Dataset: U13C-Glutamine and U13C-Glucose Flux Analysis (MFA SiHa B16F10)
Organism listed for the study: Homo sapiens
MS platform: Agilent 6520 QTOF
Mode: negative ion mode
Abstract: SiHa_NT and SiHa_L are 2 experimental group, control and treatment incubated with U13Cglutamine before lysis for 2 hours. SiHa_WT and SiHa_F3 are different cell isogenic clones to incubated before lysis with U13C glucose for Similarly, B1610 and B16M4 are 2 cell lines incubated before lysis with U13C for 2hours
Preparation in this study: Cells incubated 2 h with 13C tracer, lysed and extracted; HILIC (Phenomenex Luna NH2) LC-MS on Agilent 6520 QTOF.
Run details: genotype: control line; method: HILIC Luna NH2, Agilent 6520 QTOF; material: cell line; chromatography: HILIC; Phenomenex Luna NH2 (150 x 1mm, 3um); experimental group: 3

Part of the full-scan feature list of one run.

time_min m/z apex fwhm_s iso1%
31.66 138.937 9.9e2 65 -
31.68 270.881 1.3e3 17 -
31.68 415.873 1.1e3 23 -
31.71 367.243 1.4e3 187 -
31.76 727.530 1.6e3 110 -
31.76 902.523 1.5e3 64 -
31.76 195.034 1.3e3 38 -
31.76 458.831 1.0e3 61 -
31.78 332.269 1.4e3 188 -
31.86 294.888 1.0e3 6 -
31.89 247.046 3.0e3 12 -
31.91 318.148 1.1e3 90 -
31.94 176.931 1.2e3 8 -
31.98 192.070 1.4e3 159 -
31.98 357.995 1.0e3 79 -
32.01 249.031 2.1e3 41 -
32.03 194.936 3.0e3 21 -
32.03 755.576 1.0e3 56 -
32.06 254.905 1.3e3 95 -
32.09 318.888 1.8e3 104 -
32.13 235.179 1.3e3 29 -
32.14 442.135 1.1e3 140 -
32.16 288.909 1.9e3 120 -
32.16 872.647 1.1e3 104 -
32.18 380.904 1.4e3 132 -
32.21 257.923 1.3e3 26 -
32.24 272.102 1.2e3 12 -
32.26 274.881 1.6e3 36 -
32.26 235.182 1.2e3 20 -
32.28 902.529 1.3e3 12 -
32.28 758.571 1.0e3 122 -
32.29 790.557 1.1e3 45 39
32.34 291.100 1.0e3 8 -
32.34 143.108 9.9e2 47 -
32.36 234.920 1.4e3 7 -
32.36 600.512 1.0e3 71 -
32.38 194.934 2.8e3 21 12
32.43 443.130 1.5e3 102 -
32.43 312.905 1.3e3 68 -
32.44 465.159 1.5e3 54 -
32.44 380.908 1.1e3 9 -
32.44 261.056 1.1e3 51 -
32.48 120.036 1.4e3 18 -
32.49 325.030 1.7e3 43 29
32.49 291.097 1.1e3 15 -
32.51 290.061 9.9e2 121 -
32.54 263.100 1.0e3 17 -
32.56 264.010 1.1e3 17 -
32.58 249.030 1.6e3 11 -
32.59 272.103 1.1e3 14 -
32.61 457.831 1.0e3 65 -
32.64 270.881 1.2e3 121 -
32.64 143.105 1.1e3 8 -
32.66 334.144 1.1e3 63 -
32.68 325.033 1.6e3 6 -
32.73 318.890 1.4e3 23 -
32.73 810.682 1.2e3 44 -
32.73 441.872 1.0e3 48 -
32.74 439.875 1.1e3 128 -
32.76 249.035 1.7e3 6 -
32.76 176.981 1.2e3 20 -
32.79 294.889 1.5e3 92 -
32.81 318.885 1.1e3 7 -
32.83 289.062 2.3e3 9 -
32.83 730.568 1.8e3 153 -
32.83 254.905 1.1e3 50 -
32.83 214.914 1.1e3 24 -
32.83 755.577 1.0e3 93 -
32.83 291.102 1.0e3 15 -
32.84 270.878 1.1e3 7 -
32.88 255.233 2.5e3 133 -
32.89 380.904 1.3e3 69 -
32.91 264.007 1.3e3 37 -
32.91 143.107 1.1e3 122 -
32.94 274.880 1.6e3 18 -
32.98 312.985 1.1e3 53 -
33.06 209.068 1.2e3 120 -
33.09 272.102 1.1e3 61 -
33.11 274.878 1.4e3 8 -
33.13 202.054 1.1e3 36 -
33.13 176.981 1.1e3 14 -
33.14 249.034 1.9e3 32 -
33.16 754.573 2.1e3 145 -
33.16 810.680 1.5e3 61 -
33.16 141.016 1.2e3 45 -
33.16 261.057 1.2e3 26 -
33.18 744.548 1.0e3 17 -
33.19 138.937 1.1e3 54 -
33.19 195.032 1.1e3 33 -
33.21 234.923 1.6e3 29 -
33.21 755.571 9.9e2 6 -
33.23 409.241 1.2e3 113 -
33.23 291.100 1.0e3 14 -
33.24 194.936 3.0e3 58 -
33.24 306.073 1.2e3 40 -
33.24 141.018 1.1e3 5 -
33.26 465.153 1.4e3 8 -
33.26 406.161 1.2e3 5 -
33.26 742.540 1.1e3 61 -
33.26 297.027 1.0e3 77 -
33.28 211.074 2.0e3 8 -
33.29 409.235 1.1e3 10 -
33.31 318.887 1.6e3 99 -
33.33 701.517 1.0e3 90 -
33.33 263.102 1.0e3 55 -
33.34 120.037 1.3e3 50 -
33.34 312.906 1.2e3 6 -
33.36 235.181 1.6e3 67 -
33.43 274.880 1.6e3 53 -
33.43 465.154 1.4e3 14 -
33.46 705.987 2.1e3 9 -
33.46 518.849 1.5e3 57 -
33.48 325.030 1.7e3 57 -
33.48 288.910 1.4e3 62 -
33.48 254.906 1.3e3 41 -
33.49 277.120 9.9e2 46 -
33.56 275.106 2.0e3 63 -
33.59 334.145 1.1e3 24 -
33.59 409.236 1.0e3 15 -
33.63 120.038 1.7e3 28 -
33.63 134.973 1.0e3 44 -
33.68 465.162 1.5e3 6 -
33.73 744.554 1.1e3 78 37
33.74 332.272 1.0e3 10 -
33.76 352.857 1.4e3 50 -
33.78 249.033 1.9e3 23 -
33.79 306.076 1.0e3 21 -
33.83 253.020 2.0e3 40 -
33.83 406.158 1.5e3 71 -
33.86 234.922 1.6e3 79 -
33.86 291.101 1.1e3 43 -
33.88 294.890 1.1e3 41 -
33.92 259.920 1.1e3 115 -
33.94 370.867 1.1e3 35 28
33.94 380.901 1.1e3 5 -
33.96 330.914 9.9e2 32 -
33.99 275.105 1.9e3 14 -
34.01 810.683 1.2e3 13 -
34.01 270.882 1.2e3 25 -
34.06 312.903 1.6e3 11 -
34.07 138.939 1.0e3 21 -
34.09 192.904 1.0e3 41 -
34.12 334.142 1.1e3 11 -
34.14 409.238 1.0e3 53 -
34.17 294.887 1.0e3 9 -
34.19 442.134 1.0e3 29 -
34.21 249.029 1.9e3 11 -
34.21 355.999 1.0e3 25 -
34.26 255.234 2.1e3 8 -
34.32 290.058 1.1e3 6 -
34.36 176.929 1.6e3 127 -
34.36 274.883 1.2e3 9 -
34.36 352.856 1.2e3 29 -
34.36 409.243 1.0e3 9 -
34.37 332.268 1.3e3 33 -
34.39 272.103 1.0e3 6 -
34.42 325.031 1.8e3 19 -
34.44 312.987 1.2e3 22 -
34.44 306.074 1.2e3 35 -
34.44 334.144 1.0e3 28 -
34.46 214.914 1.1e3 14 -
34.51 259.919 1.2e3 20 -
34.51 270.880 1.0e3 33 -
34.52 253.021 1.9e3 39 -
34.52 176.982 1.3e3 82 -
34.54 821.585 1.1e3 41 -
34.62 306.072 1.1e3 10 -
34.64 192.903 1.0e3 10 -
34.66 209.069 1.2e3 7 -
34.66 291.100 1.1e3 28 -
34.71 334.139 1.1e3 9 -
34.74 234.924 1.4e3 16 -
34.86 249.034 1.9e3 5 -
34.92 465.157 1.7e3 34 -
34.94 249.031 1.8e3 4 -
